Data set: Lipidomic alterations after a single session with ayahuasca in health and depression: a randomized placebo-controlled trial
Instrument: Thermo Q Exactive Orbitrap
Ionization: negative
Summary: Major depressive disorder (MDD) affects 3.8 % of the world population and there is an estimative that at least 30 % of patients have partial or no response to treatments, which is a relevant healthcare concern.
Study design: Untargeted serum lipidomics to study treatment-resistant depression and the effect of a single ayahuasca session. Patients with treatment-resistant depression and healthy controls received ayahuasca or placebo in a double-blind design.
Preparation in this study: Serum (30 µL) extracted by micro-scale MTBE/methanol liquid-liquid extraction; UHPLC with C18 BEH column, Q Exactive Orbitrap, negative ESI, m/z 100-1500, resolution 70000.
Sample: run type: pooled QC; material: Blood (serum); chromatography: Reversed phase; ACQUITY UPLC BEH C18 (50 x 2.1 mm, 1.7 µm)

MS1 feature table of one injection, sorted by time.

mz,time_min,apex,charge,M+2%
428.9152,9.30,1.3e5,-,-
389.1817,9.30,1.2e5,-,-
137.0274,9.32,4.2e5,-,-
641.2611,9.32,3.2e5,-,-
301.0104,9.32,1.7e5,-,-
157.0505,9.32,1.7e5,-,-
767.2854,9.32,1.6e5,-,-
449.0986,9.32,1.6e5,-,-
112.0016,9.32,1.5e5,-,-
445.2435,9.32,1.2e5,-,-
465.0361,9.33,2.4e5,-,-
642.5424,9.33,2.1e5,-,-
640.5710,9.33,2.1e5,-,-
343.1761,9.33,1.5e5,-,-
159.9755,9.33,1.4e5,-,-
403.2332,9.33,1.2e5,-,-
213.1131,9.33,1.0e5,-,-
597.3491,9.34,1.5e5,-,-
378.0584,9.34,1.4e5,-,-
293.8912,9.34,1.4e5,-,-
200.9450,9.34,1.4e5,-,-
870.6219,9.35,2.0e5,-,-
204.0263,9.35,1.5e5,-,-
159.1025,9.35,1.4e5,-,-
802.2650,9.35,1.2e5,-,-
345.1554,9.36,1.5e5,-,-
243.1601,9.36,1.5e5,-,-
465.2631,9.38,2.8e5,-,-
168.0197,9.38,1.8e5,-,-
377.0037,9.38,1.6e5,-,-
486.3100,9.38,1.5e5,-,-
330.9471,9.38,1.4e5,-,-
490.8725,9.38,1.3e5,-,-
866.5832,9.39,1.8e5,-,-
229.1080,9.39,1.6e5,-,-
294.1793,9.39,1.4e5,-,-
301.0776,9.39,1.4e5,-,-
433.3165,9.39,1.3e5,-,-
548.2974,9.39,1.2e5,-,-
131.0712,9.39,1.2e5,-,-
361.0118,9.39,1.1e5,-,-
361.2234,9.39,9.4e4,-,-
186.1135,9.40,1.4e5,-,-
269.0130,9.40,1.1e5,-,-
147.9630,9.40,9.6e4,-,-
217.0873,9.41,1.9e5,-,-
547.2955,9.41,1.8e5,-,-
508.4812,9.41,1.4e5,-,-
742.2989,9.41,1.1e5,-,-
359.2078,9.42,1.3e5,-,-
178.1237,9.42,1.1e5,-,-
336.9098,9.42,1.1e5,-,-
241.1808,9.42,1.0e5,-,-
471.2911,9.44,2.3e5,-,-
396.9832,9.44,1.7e5,-,-
442.9797,9.44,1.7e5,-,-
264.9461,9.44,1.6e5,-,-
159.1026,9.44,1.2e5,-,-
690.5597,9.44,1.2e5,-,-
768.3155,9.44,1.1e5,-,-
217.0134,9.45,4.0e5,-,-
255.1239,9.45,1.4e5,-,-
509.3159,9.45,1.4e5,-,-
148.9700,9.45,1.3e5,-,-
473.3842,9.46,1.8e5,-,-
558.3014,9.46,1.7e5,-,-
361.1868,9.46,1.4e5,-,-
665.5832,9.46,1.4e5,-,-
313.1295,9.46,1.4e5,-,-
389.1817,9.46,1.2e5,-,-
803.2622,9.46,1.2e5,-,-
379.0034,9.46,1.2e5,-,-
496.3404,9.46,8.6e4,-,-
457.9988,9.47,1.9e5,-,-
259.1187,9.47,1.7e5,-,-
134.8653,9.47,1.5e5,-,-
433.2079,9.47,1.3e5,-,-
301.0777,9.47,1.3e5,-,-
213.1135,9.47,1.1e5,-,-
100.9336,9.48,1.8e5,-,-
633.3260,9.48,1.5e5,-,-
465.2537,9.48,1.4e5,-,-
412.9507,9.48,1.3e5,-,-
137.0273,9.50,4.0e5,-,-
419.2290,9.50,1.5e5,-,-
156.9984,9.50,1.5e5,-,-
354.0139,9.50,1.4e5,-,-
503.2863,9.50,1.2e5,-,-
280.9742,9.51,1.6e5,-,-
892.6063,9.51,1.5e5,-,-
243.1601,9.51,1.5e5,-,-
586.3337,9.51,1.3e5,-,-
186.1135,9.51,1.0e5,-,-
135.0451,9.52,2.1e5,-,-
465.0422,9.52,1.8e5,-,-
363.0426,9.52,1.3e5,-,-
347.1712,9.52,1.3e5,-,-
344.9992,9.52,1.2e5,-,-
146.9690,9.52,1.1e5,-,-
621.0016,9.52,1.0e5,-,-
169.0170,9.53,1.4e5,-,-
126.9872,9.53,1.4e5,-,-
213.0154,9.53,1.3e5,-,-
315.1811,9.53,1.2e5,-,-
173.0454,9.53,1.2e5,-,-
305.1606,9.53,9.4e4,-,-
508.4806,9.54,1.5e5,-,-
379.2523,9.54,1.3e5,-,-
457.2811,9.54,9.6e4,-,-
548.2579,9.56,1.4e5,-,-
245.1031,9.56,1.3e5,-,-
361.2237,9.56,1.1e5,-,-
141.0117,9.57,2.6e5,-,-
156.9441,9.57,2.0e5,-,-
778.5874,9.57,1.6e5,-,-
465.4308,9.57,1.5e5,-,-
287.9114,9.57,1.2e5,-,-
371.1706,9.58,1.5e5,-,-
333.1555,9.58,1.4e5,-,-
387.3300,9.58,1.3e5,-,-
127.9965,9.58,1.2e5,-,-
535.3858,9.59,1.7e5,-,-
192.1395,9.59,1.4e5,-,-
846.6218,9.59,1.4e5,-,-
545.0146,9.59,1.1e5,-,-
231.0872,9.59,9.8e4,-,-
216.9177,9.60,2.0e5,-,-
341.1965,9.60,1.2e5,-,-
303.1814,9.60,1.1e5,-,-
713.2974,9.60,9.6e4,-,-
688.3106,9.60,9.0e4,-,-
768.3156,9.60,9.0e4,-,-
285.2074,9.62,1.8e5,-,-
268.9014,9.62,1.3e5,-,-
270.2522,9.62,9.3e4,-,-
216.0046,9.62,9.2e4,-,-
209.9690,9.63,2.3e5,-,-
199.1340,9.63,1.7e5,-,-
331.1764,9.63,1.5e5,-,-
486.3102,9.63,1.5e5,-,-
278.0007,9.63,1.5e5,-,-
264.9462,9.63,1.4e5,-,-
182.9886,9.63,1.2e5,-,-
141.0244,9.63,1.1e5,-,-
313.1296,9.63,9.8e4,-,-
563.2845,9.64,2.0e5,-,-
666.3180,9.64,1.5e5,-,-
487.2906,9.64,1.4e5,-,-
542.2987,9.64,1.4e5,-,-
364.8890,9.64,1.4e5,-,-
361.0121,9.64,1.4e5,-,-
276.9314,9.64,1.3e5,-,-
453.2986,9.65,1.9e5,-,-
180.0666,9.65,1.7e5,-,-
378.9849,9.65,1.2e5,-,-
112.0017,9.65,9.2e4,-,-
252.9788,9.66,1.4e5,-,-
209.9341,9.66,1.2e5,-,-
241.1808,9.66,1.1e5,-,-
187.1338,9.66,1.1e5,-,-
234.1580,9.68,1.7e5,-,-
354.0139,9.68,1.5e5,-,-
333.1554,9.68,1.4e5,-,-
219.9990,9.68,1.2e5,-,-
392.9056,9.68,1.1e5,-,-
227.1289,9.68,1.1e5,-,-
568.9477,9.68,9.6e4,-,-
465.5793,9.68,8.3e4,-,-
132.8678,9.69,2.4e5,-,-
141.0124,9.69,1.9e5,-,-
248.0800,9.69,1.4e5,-,-
532.9817,9.70,1.6e5,-,-
173.1182,9.70,1.5e5,-,-
389.1821,9.71,1.4e5,-,-
194.9281,9.71,1.2e5,-,-
155.1078,9.71,1.2e5,-,-
742.2973,9.71,1.1e5,-,-
363.0426,9.71,1.0e5,-,-
429.2127,9.72,1.2e5,-,-
417.2498,9.72,1.2e5,-,-
309.0319,9.72,1.1e5,-,-
428.9152,9.74,1.6e5,-,-
213.0155,9.74,1.3e5,-,-
768.3163,9.74,1.3e5,-,-
545.0160,9.74,1.2e5,-,-
127.0400,9.74,1.1e5,-,-
186.1136,9.74,1.1e5,-,-
194.9888,9.74,1.0e5,-,-
614.9842,9.74,9.9e4,-,-
441.0180,9.75,2.0e5,-,-
243.1601,9.75,1.3e5,-,-
141.0919,9.75,1.1e5,-,-
562.2886,9.76,1.5e5,-,-
178.0954,9.76,1.2e5,-,-
276.9429,9.76,9.1e4,-,-
742.3354,9.76,8.6e4,-,-
202.0294,9.77,3.0e5,-,-
141.0114,9.77,2.4e5,-,-
623.5616,9.77,1.1e5,-,-
189.9795,9.77,8.8e4,-,-
204.0264,9.79,1.4e5,-,-
259.1188,9.79,1.3e5,-,-
778.5874,9.79,1.3e5,-,-
303.1450,9.79,1.1e5,-,-
327.1448,9.79,1.1e5,-,-
375.2388,9.79,1.0e5,-,-
767.2856,9.79,9.7e4,-,-
269.0131,9.80,1.2e5,-,-
131.0713,9.80,1.2e5,-,-
574.9653,9.80,1.2e5,-,-
301.9806,9.80,1.0e5,-,-
474.8539,9.80,8.8e4,-,-
234.9756,9.80,8.1e4,-,-
465.3348,9.81,1.7e5,-,-
289.1294,9.81,1.3e5,-,-
453.3949,9.81,1.2e5,-,-
209.0672,9.81,1.2e5,-,-
257.0520,9.81,1.1e5,-,-
419.2286,9.81,9.5e4,-,-
245.9970,9.82,1.6e5,-,-
336.9519,9.82,1.1e5,-,-
216.9889,9.83,1.6e5,-,-
162.0196,9.83,1.5e5,-,-
283.1554,9.83,1.1e5,-,-
158.9888,9.83,9.1e4,-,-
225.1134,9.83,8.8e4,-,-
217.0173,9.85,1.8e5,-,-
149.0094,9.85,1.2e5,-,-
217.0897,9.86,1.6e5,-,-
445.2438,9.86,1.3e5,-,-
358.9459,9.86,1.2e5,-,-
341.1962,9.86,1.0e5,-,-
141.0242,9.86,9.6e4,-,-
125.0971,9.87,1.8e5,-,-
355.9777,9.87,1.2e5,-,-
392.9054,9.87,1.1e5,-,-
345.1918,9.87,1.0e5,-,-
301.0106,9.88,1.4e5,-,-
408.8698,9.88,9.9e4,-,-
465.0440,9.88,9.3e4,-,-
313.9310,9.89,3.2e5,-,-
353.3425,9.89,2.8e5,-,-
141.0111,9.89,2.6e5,-,-
216.9183,9.89,1.9e5,-,-
159.9756,9.89,1.8e5,-,-
259.1552,9.89,1.5e5,-,-
221.9994,9.89,1.1e5,-,-
574.9656,9.89,1.0e5,-,-
345.2284,9.89,1.0e5,-,-
229.0445,9.89,9.6e4,-,-
209.0042,9.89,8.2e4,-,-
345.1555,9.90,1.6e5,-,-
510.9173,9.90,1.2e5,-,-
614.9846,9.90,1.2e5,-,-
619.3252,9.90,1.2e5,-,-
490.2501,9.90,9.7e4,-,-
268.9014,9.92,1.5e5,-,-
453.3952,9.92,1.3e5,-,-
494.8989,9.92,8.7e4,-,-
603.3063,9.93,1.8e5,-,-
459.2602,9.93,1.5e5,-,-
317.1968,9.93,1.4e5,-,-
403.2337,9.93,1.3e5,-,-
461.2399,9.93,1.3e5,-,-
112.0016,9.93,1.2e5,-,-
287.1502,9.93,1.1e5,-,-
353.9295,9.93,1.1e5,-,-
197.1183,9.93,1.0e5,-,-
637.3062,9.94,2.7e5,-,-
681.3016,9.94,2.1e5,-,-
698.3287,9.94,1.9e5,-,-
743.2947,9.94,1.9e5,-,-
369.3009,9.94,1.8e5,-,-
301.1657,9.94,1.7e5,-,-
507.4784,9.94,1.6e5,-,-
403.1970,9.94,1.5e5,-,-
285.1345,9.94,1.4e5,-,-
241.1808,9.94,1.2e5,-,-
659.5494,9.94,1.2e5,-,-
846.6226,9.94,9.1e4,-,-
276.9312,9.95,1.5e5,-,-
267.2331,9.95,1.1e5,-,-
217.0138,9.97,3.9e5,-,-
375.2027,9.97,2.1e5,-,-
537.3812,9.97,2.0e5,-,-
216.0044,9.97,1.6e5,-,-
558.3014,9.97,1.4e5,-,-
312.8991,9.97,1.2e5,-,-
153.0921,9.97,1.0e5,-,-
563.2839,9.98,1.7e5,-,-
245.1030,9.98,1.5e5,-,-
173.0818,9.98,1.3e5,-,-
126.9050,9.98,1.3e5,-,-
173.0453,9.98,1.1e5,-,-
159.1025,9.98,1.0e5,-,-
378.9849,9.99,2.1e5,-,-
224.9929,9.99,2.1e5,-,-
512.3267,9.99,1.8e5,-,-
148.9701,9.99,1.7e5,-,-
407.2652,9.99,1.4e5,-,-
116.9285,9.99,1.3e5,-,-
653.5833,10.00,2.9e5,1,-
467.2861,10.00,2.4e5,-,-
300.2626,10.00,1.7e5,-,-
314.9155,10.00,1.6e5,-,-
315.9273,10.00,1.4e5,-,-
828.2820,10.00,1.3e5,-,-
141.0920,10.00,1.2e5,-,-
287.9115,10.01,1.9e5,-,-
417.2496,10.01,1.5e5,-,-
285.2709,10.01,1.4e5,-,-
361.0120,10.01,1.3e5,-,-
465.3520,10.01,1.1e5,-,-
583.3809,10.03,3.8e5,-,-
363.0430,10.04,1.1e5,-,-
487.2902,10.04,1.0e5,-,-
842.5824,10.07,3.2e5,-,-
659.5494,10.07,1.4e5,-,-
291.0078,10.07,1.4e5,-,-
433.2084,10.07,1.3e5,-,-
866.5906,10.07,1.3e5,-,-
225.1135,10.07,1.2e5,-,-
203.0297,10.09,2.4e5,-,-
429.2129,10.09,1.7e5,-,-
445.2435,10.09,1.2e5,-,-
137.0275,10.10,4.5e5,-,-
550.5286,10.10,2.4e5,-,-
213.0154,10.10,1.6e5,-,-
562.2896,10.10,1.5e5,-,-
194.9886,10.10,1.5e5,-,-
421.2996,10.11,1.8e5,-,-
122.0329,10.11,1.3e5,-,-
585.3305,10.12,4.4e5,1,-
510.3550,10.12,3.4e5,-,-
671.2953,10.12,3.1e5,-,-
828.2817,10.12,1.7e5,-,-
157.0506,10.12,1.7e5,-,-
619.5671,10.12,1.5e5,-,-
227.1290,10.12,1.5e5,-,-
413.2195,10.12,1.3e5,-,-
197.9630,10.12,1.1e5,-,-
380.0328,10.13,3.5e5,-,-
561.3258,10.13,3.1e5,-,-
202.9970,10.13,2.4e5,-,-
640.2663,10.13,2.3e5,-,-
301.1659,10.13,1.9e5,-,-
354.0135,10.13,1.9e5,-,-
665.5813,10.13,1.5e5,-,-
345.1917,10.13,1.5e5,-,-
359.2077,10.15,1.8e5,-,-
113.0608,10.15,1.6e5,-,-
127.0401,10.15,1.5e5,-,-
255.1239,10.15,1.5e5,-,-
387.2027,10.16,1.9e5,-,-
317.1970,10.16,1.8e5,-,-
363.2023,10.16,1.6e5,-,-
327.2540,10.16,1.6e5,-,-
538.3061,10.16,1.5e5,-,-
173.0818,10.16,1.4e5,-,-
241.1809,10.16,1.4e5,-,-
318.0368,10.17,3.7e5,-,-
512.3287,10.17,2.1e5,-,-
162.0196,10.17,1.8e5,-,-
192.1393,10.17,1.6e5,-,-
229.1080,10.17,1.3e5,-,-
228.2049,10.18,2.7e5,-,-
661.5257,10.18,2.3e5,-,-
343.1760,10.18,2.2e5,-,-
217.1081,10.18,2.2e5,-,-
168.0197,10.18,1.9e5,-,-
301.0778,10.18,1.8e5,-,-
341.1962,10.18,1.8e5,-,-
217.0886,10.18,1.7e5,-,-
173.0454,10.18,1.6e5,-,-
463.3280,10.18,1.4e5,-,-
217.0137,10.19,4.0e5,-,-
187.0976,10.19,2.0e5,-,-
509.3161,10.19,1.9e5,-,-
411.3481,10.19,1.8e5,-,-
215.0100,10.19,1.8e5,-,-
271.2280,10.19,1.8e5,-,-
338.9136,10.19,1.6e5,-,-
361.1871,10.19,1.6e5,-,-
141.0242,10.19,1.3e5,-,-
211.1340,10.21,2.2e5,-,-
259.1188,10.21,1.9e5,-,-
431.0302,10.21,1.8e5,-,-
750.3045,10.21,1.7e5,-,-
393.1710,10.21,1.7e5,-,-
313.2384,10.21,1.6e5,-,-
537.0156,10.21,1.3e5,-,-
409.4051,10.22,3.9e5,-,-
401.2181,10.22,2.3e5,-,-
417.3224,10.22,2.3e5,-,-
415.2337,10.22,2.2e5,-,-
538.3920,10.22,1.8e5,-,-
922.5804,10.22,1.7e5,-,-
300.9122,10.22,1.5e5,-,-
465.0409,10.22,1.4e5,-,-
137.0274,10.23,4.6e5,-,-
